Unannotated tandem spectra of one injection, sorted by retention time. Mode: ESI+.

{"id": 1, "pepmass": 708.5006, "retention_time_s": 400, "MZ": [199.1431, 200.1359, 228.1309, 355.2411, 397.2857, 412.2714, 426.2672, 439.3443, 451.3188, 609.4006, 609.4337, 680.5046, 680.5255, 708.5010], "rel_int": [20, 41, 109, 123, 173, 29, 60, 91, 62, 107, 72, 302, 113, 1000]}

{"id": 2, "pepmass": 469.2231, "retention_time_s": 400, "MZ": [95.0878, 161.0622, 165.0527, 177.0547, 189.0590, 203.1017, 221.1194, 237.1093, 280.2676, 355.1216, 409.1569, 413.1494, 451.4478, 469.2263], "rel_int": [301, 174, 419, 251, 236, 682, 536, 264, 230, 226, 416, 627, 292, 1000]}

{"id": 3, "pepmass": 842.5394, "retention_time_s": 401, "MZ": [161.0626, 163.0759, 179.0706, 245.2327, 263.2413, 280.2679, 298.2764, 298.2896, 323.1366, 335.1284, 545.3703, 585.2458], "rel_int": [22, 44, 140, 164, 156, 1000, 165, 91, 93, 96, 163, 570]}

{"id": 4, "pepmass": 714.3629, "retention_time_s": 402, "MZ": [107.0491, 133.0653, 145.0629, 147.0817, 159.0792, 163.0752, 171.0797, 245.2303, 307.1266, 325.1400, 563.2570, 637.2944, 679.3369, 714.3646], "rel_int": [104, 71, 168, 156, 56, 342, 73, 53, 88, 162, 53, 113, 117, 1000]}

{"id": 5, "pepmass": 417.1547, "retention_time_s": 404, "MZ": [137.0236, 145.1039, 147.1151, 225.0796, 229.0992, 249.1160], "rel_int": [1000, 41, 41, 101, 153, 160]}

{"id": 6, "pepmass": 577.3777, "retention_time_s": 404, "MZ": [280.2600, 291.1683, 291.2003, 307.1568, 308.1621, 309.2089, 325.1736, 412.3089, 559.3568, 559.4032, 560.3488], "rel_int": [56, 69, 20, 1000, 21, 50, 114, 27, 177, 24, 47]}

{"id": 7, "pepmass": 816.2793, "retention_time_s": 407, "MZ": [91.0542, 291.0666, 303.0677, 308.0741, 309.0755, 321.0749, 381.1136, 399.1187, 399.1526, 427.1228, 563.1658, 813.7851, 816.2735], "rel_int": [29, 111, 19, 24, 560, 87, 39, 175, 16, 73, 110, 16, 1000]}

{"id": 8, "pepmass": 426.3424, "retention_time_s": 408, "MZ": [89.0600, 135.0434, 139.0391, 147.0461, 148.0498, 175.0400, 179.0323, 296.0614, 302.0811, 302.2350, 313.0708, 314.0763, 370.1425, 409.3101], "rel_int": [339, 156, 183, 222, 207, 150, 114, 195, 123, 185, 213, 1000, 190, 157]}

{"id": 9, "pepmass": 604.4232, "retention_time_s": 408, "MZ": [105.0698, 262.1737, 291.1538, 291.1631, 307.1593, 604.4163], "rel_int": [78, 246, 584, 516, 1000, 281]}

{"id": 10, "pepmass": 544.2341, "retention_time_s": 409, "MZ": [158.9971, 316.1609, 318.2375, 319.2260, 320.2501, 321.2519, 463.2080, 478.2056, 511.2704, 544.2372], "rel_int": [53, 50, 76, 25, 101, 51, 91, 355, 191, 1000]}

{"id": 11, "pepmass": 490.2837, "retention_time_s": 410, "MZ": [91.0557, 116.9706, 195.0360, 280.2626, 437.3260], "rel_int": [61, 208, 1000, 36, 404]}

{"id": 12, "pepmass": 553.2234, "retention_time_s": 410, "MZ": [105.0656, 107.0501, 121.0655, 133.0670, 134.0741, 135.0843, 145.0612, 147.0793, 163.0725, 164.0779, 222.1083, 224.1379, 258.2790, 277.1184], "rel_int": [96, 113, 103, 378, 108, 145, 244, 113, 357, 459, 93, 187, 1000, 104]}

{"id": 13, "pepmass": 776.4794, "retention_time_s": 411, "MZ": [80.0516, 177.0557, 280.2671, 296.2606, 320.2493, 431.2329, 479.2312, 483.3077, 661.3964, 679.4047, 691.4137, 709.4271, 723.5059, 776.4865], "rel_int": [66, 42, 221, 73, 132, 88, 266, 70, 109, 124, 56, 225, 57, 1000]}

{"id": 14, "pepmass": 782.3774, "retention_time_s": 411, "MZ": [163.0720, 199.0723, 289.0848, 320.2634, 321.1141, 483.1984, 485.1960, 485.2302, 487.2343, 545.2312, 585.2512, 645.2806, 663.2757, 715.2078], "rel_int": [211, 233, 211, 222, 445, 1000, 304, 243, 183, 258, 367, 350, 355, 221]}

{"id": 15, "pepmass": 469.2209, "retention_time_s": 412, "MZ": [93.0757, 95.0855, 109.1002, 151.0743, 159.1192, 165.0522, 205.1262, 237.1116, 263.2329, 280.2662, 307.1992, 355.1237, 395.1385, 413.1595], "rel_int": [95, 240, 206, 423, 124, 190, 528, 303, 239, 865, 172, 556, 195, 1000]}

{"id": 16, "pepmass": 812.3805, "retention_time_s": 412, "MZ": [293.1199, 319.0928, 320.1147, 323.1213, 351.1235, 421.1727, 453.1787, 453.1952, 513.1924, 513.2184, 514.3215, 675.2810, 693.2941, 776.4756], "rel_int": [187, 380, 130, 98, 1000, 337, 194, 516, 193, 138, 110, 253, 352, 135]}

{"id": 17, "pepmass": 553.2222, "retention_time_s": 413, "MZ": [107.0505, 121.0649, 133.0637, 134.0703, 147.0808, 163.0734, 177.0919, 258.2852, 487.1849, 518.2496, 544.2463, 544.7269, 547.2534, 553.2163], "rel_int": [290, 411, 250, 288, 251, 421, 345, 267, 503, 236, 605, 750, 582, 1000]}

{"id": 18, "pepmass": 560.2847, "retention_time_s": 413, "MZ": [147.0415, 151.0413, 159.0836, 161.0603, 179.0688, 195.0768, 215.0728, 279.1222, 307.1001, 339.1180, 409.1671, 441.1867, 525.4092, 543.2563], "rel_int": [128, 200, 123, 340, 390, 102, 262, 1000, 200, 457, 99, 137, 75, 57]}

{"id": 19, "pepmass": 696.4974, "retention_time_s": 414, "MZ": [181.0959, 281.0804, 296.2564, 313.1074, 350.2434, 399.2482, 463.3319, 562.3967, 661.4362, 661.4698, 661.4872, 679.4800, 679.5292, 696.4956], "rel_int": [404, 471, 210, 232, 754, 187, 524, 1000, 217, 506, 193, 733, 195, 272]}

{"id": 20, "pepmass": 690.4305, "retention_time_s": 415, "MZ": [121.1003, 296.2451, 296.2601, 302.2225, 318.2385, 395.1790, 395.2549, 395.3336], "rel_int": [26, 120, 90, 20, 558, 1000, 23, 69]}

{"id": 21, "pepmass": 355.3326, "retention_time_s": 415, "MZ": [60.0816, 69.0722, 81.0700, 93.0700, 95.0875, 109.0992, 125.0949, 137.1290, 233.2224, 261.2160, 267.0066, 279.2271, 296.2661, 323.0846], "rel_int": [610, 152, 77, 41, 178, 67, 216, 201, 98, 104, 105, 1000, 332, 154]}

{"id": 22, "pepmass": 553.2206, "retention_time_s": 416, "MZ": [107.0503, 108.0529, 133.0627, 145.0444, 145.0665, 148.0821, 163.0750, 164.0797, 177.0923, 224.1199, 252.1159, 493.3162, 547.2621, 548.2473], "rel_int": [308, 232, 343, 537, 269, 452, 997, 1000, 198, 111, 236, 661, 696, 348]}

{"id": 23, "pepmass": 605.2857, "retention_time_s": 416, "MZ": [83.0512, 97.0309, 101.0592, 101.0672, 127.0406, 209.0780, 227.0920, 243.1227, 245.1039, 291.2030, 325.1686, 327.1468, 343.1716, 489.1924], "rel_int": [869, 356, 144, 36, 82, 209, 949, 254, 788, 123, 196, 131, 469, 1000]}

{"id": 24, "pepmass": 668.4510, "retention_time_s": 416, "MZ": [80.0499, 85.0675, 109.1060, 123.1145, 133.1019, 209.1469, 217.1995, 233.2333, 261.2177, 279.2305, 296.2545, 309.2537, 373.2217, 668.4508], "rel_int": [36, 37, 95, 34, 23, 73, 90, 47, 49, 390, 1000, 54, 59, 157]}

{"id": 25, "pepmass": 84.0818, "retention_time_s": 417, "MZ": [41.0408, 42.0365, 43.0561, 57.9367, 68.0504], "rel_int": [327, 1000, 112, 34, 54]}

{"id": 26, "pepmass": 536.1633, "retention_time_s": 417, "MZ": [73.0519, 105.0691, 133.0628, 145.0655, 147.0645, 149.0436, 163.0692, 221.0786, 245.0567, 265.0152, 265.0267, 281.0561, 326.9651, 503.1075], "rel_int": [55, 44, 123, 90, 272, 26, 219, 127, 67, 70, 35, 1000, 193, 144]}

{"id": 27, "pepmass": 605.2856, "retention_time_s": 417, "MZ": [83.0499, 84.0544, 97.0289, 99.0813, 101.0596, 209.0754, 227.0868, 227.0970, 245.1074, 308.2188, 327.1405], "rel_int": [908, 102, 109, 55, 223, 161, 795, 251, 1000, 98, 301]}

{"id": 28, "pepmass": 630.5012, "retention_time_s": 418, "MZ": [133.1011, 280.2686, 290.2719, 318.2379, 320.2640, 334.2112, 335.1272], "rel_int": [64, 62, 1000, 688, 264, 34, 135]}

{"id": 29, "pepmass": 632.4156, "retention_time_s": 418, "MZ": [123.0475, 263.1619, 277.1874, 305.1770, 318.2439, 319.2424, 320.2462, 320.2792, 335.1226, 335.1342, 335.2229, 597.4033, 614.4610, 615.3930], "rel_int": [79, 102, 43, 1000, 174, 51, 31, 31, 120, 52, 198, 84, 43, 177]}

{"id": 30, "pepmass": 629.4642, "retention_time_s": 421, "MZ": [133.0638, 145.0656, 149.0245, 161.0569, 279.2241, 280.2648, 296.2607, 318.2458, 319.2401, 332.2475, 333.2098, 334.2129, 629.4617], "rel_int": [73, 20, 51, 32, 70, 154, 43, 328, 60, 31, 46, 1000, 63]}

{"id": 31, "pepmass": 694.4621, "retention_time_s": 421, "MZ": [263.1254, 280.2647, 296.2567, 318.2359, 321.2490, 334.2032, 396.1811, 397.1939, 398.2129, 399.2084, 478.3354, 567.3201, 581.3312, 581.3632], "rel_int": [140, 608, 417, 123, 124, 174, 327, 1000, 311, 691, 151, 165, 167, 125]}

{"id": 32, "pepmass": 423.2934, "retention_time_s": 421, "MZ": [135.0455, 137.0604, 149.0584, 165.0553, 173.0976, 191.1060, 215.1081, 221.1199, 299.0922, 311.0939, 331.0983, 354.1370, 359.0874, 367.1529], "rel_int": [132, 107, 277, 92, 208, 1000, 123, 213, 192, 105, 103, 98, 262, 527]}

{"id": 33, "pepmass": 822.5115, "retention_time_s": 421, "MZ": [137.0595, 149.0316, 161.0573, 199.0823, 205.0846, 259.0819, 263.1067, 279.2315, 291.1045, 292.1050, 296.2591, 323.1292, 425.1954, 544.2720], "rel_int": [37, 26, 125, 40, 30, 57, 34, 100, 330, 24, 612, 831, 1000, 149]}

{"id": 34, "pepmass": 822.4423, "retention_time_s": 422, "MZ": [137.0637, 161.0590, 205.0907, 279.1630, 279.2257, 279.2380, 291.1048, 296.2614, 323.1290, 395.1623, 425.1972, 619.3872, 647.3732], "rel_int": [82, 177, 26, 20, 86, 31, 351, 412, 828, 37, 1000, 76, 46]}

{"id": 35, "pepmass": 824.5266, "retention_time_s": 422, "MZ": [161.0605, 253.0873, 280.2644, 285.1128, 286.1153, 291.1060, 323.1314, 425.1861, 425.2041, 427.1835, 451.1508, 483.1903, 585.2529, 687.3068], "rel_int": [77, 410, 102, 1000, 70, 99, 241, 98, 79, 99, 68, 99, 132, 134]}

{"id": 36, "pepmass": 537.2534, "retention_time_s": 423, "MZ": [97.0324, 133.0546, 143.0186, 257.0509, 271.1982, 281.0503, 282.0558, 289.2227, 326.9718, 347.0872, 390.2042, 465.2101, 497.3140, 537.2461], "rel_int": [108, 101, 378, 210, 216, 403, 514, 149, 119, 489, 430, 283, 1000, 707]}

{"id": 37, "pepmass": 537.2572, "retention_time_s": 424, "MZ": [143.0190, 203.0366, 281.0457, 282.0523, 305.0734, 347.0806, 390.2193, 416.0328, 456.2286, 471.2315, 497.3082, 504.0973, 520.1360, 537.2623], "rel_int": [413, 370, 596, 290, 202, 535, 304, 196, 329, 585, 939, 216, 176, 1000]}

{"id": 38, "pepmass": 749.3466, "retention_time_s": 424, "MZ": [69.0358, 155.0716, 241.1105, 259.1194, 327.1478, 345.1559, 363.1614, 413.1760, 449.2103, 479.2107, 499.2117, 499.2586, 517.2216, 545.2340], "rel_int": [404, 1000, 346, 109, 190, 243, 97, 111, 107, 93, 274, 151, 96, 208]}

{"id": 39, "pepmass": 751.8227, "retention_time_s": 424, "MZ": [69.0350, 155.0716, 233.1870, 277.2196, 281.0968, 367.1416, 402.1323, 623.3801, 711.2881, 711.3163, 735.4821, 735.5243, 749.8450, 751.8275], "rel_int": [466, 372, 156, 146, 123, 294, 117, 146, 293, 117, 318, 198, 321, 1000]}

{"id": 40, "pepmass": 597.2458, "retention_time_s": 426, "MZ": [161.0611, 163.0785, 179.0719, 193.0873, 245.2256, 263.2376, 264.2372, 280.2644, 281.2682, 282.2712, 291.0916, 318.2417, 319.2435, 393.1734], "rel_int": [401, 244, 246, 898, 278, 609, 228, 776, 863, 1000, 315, 525, 554, 436]}

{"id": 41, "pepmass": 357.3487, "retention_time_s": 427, "MZ": [60.0828, 69.0742, 80.0481, 95.0884, 105.0713, 151.1494, 293.1752], "rel_int": [1000, 40, 129, 141, 148, 177, 329]}

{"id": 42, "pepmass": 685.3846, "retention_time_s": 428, "MZ": [147.0819, 279.2313, 280.2628, 296.2616, 320.2567, 370.1604, 373.1817, 388.1583, 388.3392, 390.2256, 390.2942, 537.2483, 667.6192, 685.3903], "rel_int": [80, 145, 131, 646, 133, 69, 131, 92, 109, 142, 80, 108, 82, 1000]}

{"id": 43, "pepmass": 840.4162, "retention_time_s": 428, "MZ": [85.0662, 161.0571, 277.0814, 320.2574, 401.1449, 425.1368, 432.1587, 433.1631, 457.1611, 499.1785, 517.1743, 545.1340, 601.2491, 721.3287], "rel_int": [177, 150, 238, 167, 174, 154, 206, 917, 358, 499, 311, 203, 228, 1000]}

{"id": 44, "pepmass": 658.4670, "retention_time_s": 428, "MZ": [85.0669, 100.1145, 161.0626, 193.0867, 245.2269, 277.1469, 280.2642, 296.2694, 318.2418, 334.2160, 361.2459, 363.2788, 603.3976, 641.4208], "rel_int": [134, 69, 211, 308, 184, 196, 255, 119, 1000, 279, 184, 396, 153, 105]}

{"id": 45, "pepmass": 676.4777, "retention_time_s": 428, "MZ": [161.0582, 193.0867, 245.2301, 263.2361, 277.1431, 280.2639, 297.2630, 318.2350, 335.2065, 381.2106, 381.2296, 472.3466, 630.4585, 676.4728], "rel_int": [346, 457, 357, 253, 292, 1000, 134, 235, 152, 381, 200, 403, 184, 190]}

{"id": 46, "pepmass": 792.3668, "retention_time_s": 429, "MZ": [69.0366, 155.0707, 280.2543, 318.2328, 320.2564, 327.1427, 345.1573, 495.1622, 495.3398, 497.1897, 497.3185, 746.4308, 775.5546, 792.3628], "rel_int": [396, 784, 160, 221, 342, 328, 532, 170, 255, 1000, 192, 209, 213, 886]}

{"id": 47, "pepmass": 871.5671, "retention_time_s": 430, "MZ": [161.0603, 179.0757, 193.0868, 199.0736, 233.2278, 261.2166, 279.2305, 291.0992, 295.3258, 296.2589, 323.1295, 393.1727, 457.2290, 576.3248], "rel_int": [35, 22, 71, 23, 45, 35, 163, 24, 21, 1000, 69, 34, 101, 46]}

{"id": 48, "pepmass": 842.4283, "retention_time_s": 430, "MZ": [161.0609, 215.0690, 233.0800, 307.0938, 317.1398, 323.1294, 339.1266, 425.1964, 441.1799, 527.2549, 543.2650, 705.3375, 789.5385, 842.4175], "rel_int": [507, 329, 343, 437, 1000, 853, 689, 721, 288, 344, 523, 265, 281, 652]}

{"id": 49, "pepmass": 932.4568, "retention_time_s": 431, "MZ": [191.0720, 207.0625, 209.0836, 225.0781, 293.1394, 309.1323, 318.2290, 319.1556, 445.3121, 483.1906, 603.2740, 635.2267, 847.4081, 932.4513], "rel_int": [243, 357, 229, 119, 446, 1000, 81, 61, 108, 75, 306, 86, 198, 190]}

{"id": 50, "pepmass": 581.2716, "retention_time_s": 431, "MZ": [103.0550, 131.0502, 133.0646, 161.0595, 163.0753, 179.0715, 193.0863, 215.0663, 285.1129, 291.1088, 317.1350, 393.1660, 479.2216, 581.2660], "rel_int": [41, 38, 66, 241, 132, 59, 785, 35, 51, 115, 60, 40, 81, 1000]}

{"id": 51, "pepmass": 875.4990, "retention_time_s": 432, "MZ": [125.0601, 193.0904, 317.1323, 353.1354, 353.1447, 455.1969, 455.2136, 455.2318, 581.2751, 581.3087, 785.3488, 785.3859, 785.4279], "rel_int": [24, 59, 29, 30, 50, 23, 160, 34, 161, 52, 243, 1000, 181]}

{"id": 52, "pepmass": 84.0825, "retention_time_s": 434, "MZ": [41.0425, 41.9128, 42.0378, 43.0583, 57.9363], "rel_int": [271, 23, 1000, 124, 76]}

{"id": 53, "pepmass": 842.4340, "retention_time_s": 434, "MZ": [161.0611, 163.0775, 179.0691, 199.0758, 321.1109, 359.1222, 423.1841, 424.1915, 483.1805, 585.2505, 687.2979, 687.3263, 705.3286, 842.4410], "rel_int": [904, 245, 637, 432, 221, 246, 406, 225, 359, 890, 179, 233, 218, 1000]}

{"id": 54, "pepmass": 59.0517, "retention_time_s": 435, "MZ": [41.0424, 42.0120, 43.0194, 43.1218, 44.0257, 54.0124, 59.0498], "rel_int": [66, 181, 1000, 29, 37, 41, 42]}

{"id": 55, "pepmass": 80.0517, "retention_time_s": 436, "MZ": [50.0168, 51.0258, 52.0225, 52.0334, 53.0416, 78.0359, 80.0513], "rel_int": [13, 93, 7, 8, 280, 107, 1000]}

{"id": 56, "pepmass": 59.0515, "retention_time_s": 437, "MZ": [41.0416, 42.0170, 43.0212, 59.0483], "rel_int": [65, 147, 1000, 49]}

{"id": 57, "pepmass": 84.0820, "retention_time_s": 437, "MZ": [41.0426, 42.0375, 43.0584, 57.9366, 68.0495], "rel_int": [194, 1000, 142, 74, 66]}

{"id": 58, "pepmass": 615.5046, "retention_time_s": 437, "MZ": [318.2410, 319.2406, 320.2515, 609.3152, 609.3383], "rel_int": [1000, 103, 150, 26, 53]}

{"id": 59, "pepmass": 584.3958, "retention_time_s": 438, "MZ": [105.0712, 153.1261, 231.1715, 279.2174, 279.2328, 284.1885, 288.2532, 295.2397, 297.2586, 301.2242, 314.2778, 318.2439], "rel_int": [47, 151, 46, 102, 153, 1000, 208, 105, 158, 53, 108, 109]}

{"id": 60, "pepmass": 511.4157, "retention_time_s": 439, "MZ": [135.1155, 155.1067, 161.1272, 300.1649, 330.3327], "rel_int": [622, 1000, 340, 928, 973]}

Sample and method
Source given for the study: unidentified soil organisms
Mass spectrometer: TripleTOF 5600
Study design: Untargeted metabolomics of soil samples was used to study how soil metabolites change under different nitrogen deposition conditions.
Sample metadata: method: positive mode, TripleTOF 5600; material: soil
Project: Nitrogen deposition soil samples
Tags: untargeted soil metabolomics
Accession: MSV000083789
